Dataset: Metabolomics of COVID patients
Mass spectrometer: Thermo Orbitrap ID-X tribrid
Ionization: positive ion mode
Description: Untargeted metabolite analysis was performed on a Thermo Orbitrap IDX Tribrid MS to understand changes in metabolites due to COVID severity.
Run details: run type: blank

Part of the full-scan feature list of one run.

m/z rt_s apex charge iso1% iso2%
323.295 645 4.5e5 - - -
490.310 645 3.7e5 - - -
122.068 645 3.5e5 - - -
251.047 646 2.9e6 - - -
422.245 646 1.5e6 - - -
313.237 646 1.3e6 - - -
464.337 646 1.2e6 - - -
326.305 646 7.9e5 - - -
448.382 646 6.7e5 - - -
381.270 646 4.4e5 - - -
275.199 646 4.2e5 - - -
399.347 646 3.6e5 - - -
425.306 646 2.3e6 - - -
429.261 646 2.2e6 1 27 -
295.227 646 2.0e6 - - -
247.242 646 1.9e6 - - -
214.217 646 1.3e6 - - -
379.215 646 1.2e6 - - -
385.202 646 9.9e5 - - -
127.112 646 8.0e5 - - -
169.086 646 6.4e5 - - -
264.171 646 3.9e5 - - -
336.259 646 1.8e6 - - -
383.334 646 6.4e5 - - -
108.052 646 5.0e5 - - -
163.148 646 4.7e5 - - -
395.313 646 4.5e5 - - -
285.131 646 4.1e5 - - -
261.185 646 4.1e5 - - -
314.259 646 4.1e5 - - -
118.944 646 3.9e5 - - -
369.261 646 3.2e5 - - -
357.299 647 1.3e6 - - -
398.314 647 1.0e6 - - -
285.137 647 8.2e5 - - -
551.356 647 8.1e5 - - -
271.158 647 7.1e5 - - -
356.316 647 6.3e5 - - -
285.279 647 4.8e5 - - -
360.244 647 3.9e5 - - -
239.125 647 3.7e5 - - -
90.045 647 3.5e5 - - -
507.329 647 1.4e6 1 38 -
368.267 647 9.7e5 - - -
331.225 647 7.0e5 - - -
91.054 647 4.4e5 - - -
425.257 647 4.3e5 - - -
89.961 647 4.0e5 - - -
441.321 647 3.3e5 - - -
375.250 648 3.0e6 1 22 -
250.086 648 1.3e6 1 23 -
431.374 648 8.8e5 - - -
328.254 648 7.7e5 - - -
217.159 648 6.9e5 - - -
284.249 648 6.6e5 - - -
328.321 648 5.8e5 - - -
349.295 648 5.4e5 - - -
367.245 648 3.8e5 - - -
339.184 648 3.8e5 - - -
418.252 648 3.8e5 - - -
381.336 648 3.3e5 - - -
414.321 648 3.2e5 - - -
463.303 648 2.6e6 1 36 -
336.326 648 2.6e6 - - -
349.271 648 5.9e5 - - -
395.285 648 5.4e5 - - -
418.371 648 5.2e5 - - -
381.188 648 3.5e5 - - -
228.232 648 3.3e6 1 17 -
309.240 648 3.3e6 1 32 -
371.277 648 2.2e6 1 32 -
415.303 648 1.2e6 - - -
136.022 648 6.2e5 - - -
284.084 648 6.2e5 - - -
499.128 648 5.6e5 - - -
255.268 648 5.5e5 - - -
358.322 648 5.1e5 - - -
211.094 648 5.0e5 - - -
300.290 648 4.7e5 - - -
342.336 648 4.5e5 - - -
595.382 648 4.5e5 - - -
413.269 648 4.1e5 - - -
359.288 648 3.9e5 - - -
187.133 648 3.6e5 - - -
275.258 649 1.0e6 - - -
550.629 649 9.4e5 - - -
369.318 649 7.3e5 - - -
325.303 649 6.9e5 - - -
261.242 649 6.6e5 - - -
88.076 649 5.3e5 - - -
376.318 649 5.2e5 - - -
272.258 649 4.3e5 - - -
253.105 649 4.1e5 - - -
366.269 649 3.9e5 - - -
427.273 649 3.4e5 - - -
389.268 649 5.7e5 - - -
319.261 649 5.6e5 - - -
297.204 649 4.0e5 - - -
243.196 649 3.3e5 - - -
398.278 650 1.6e6 - - -
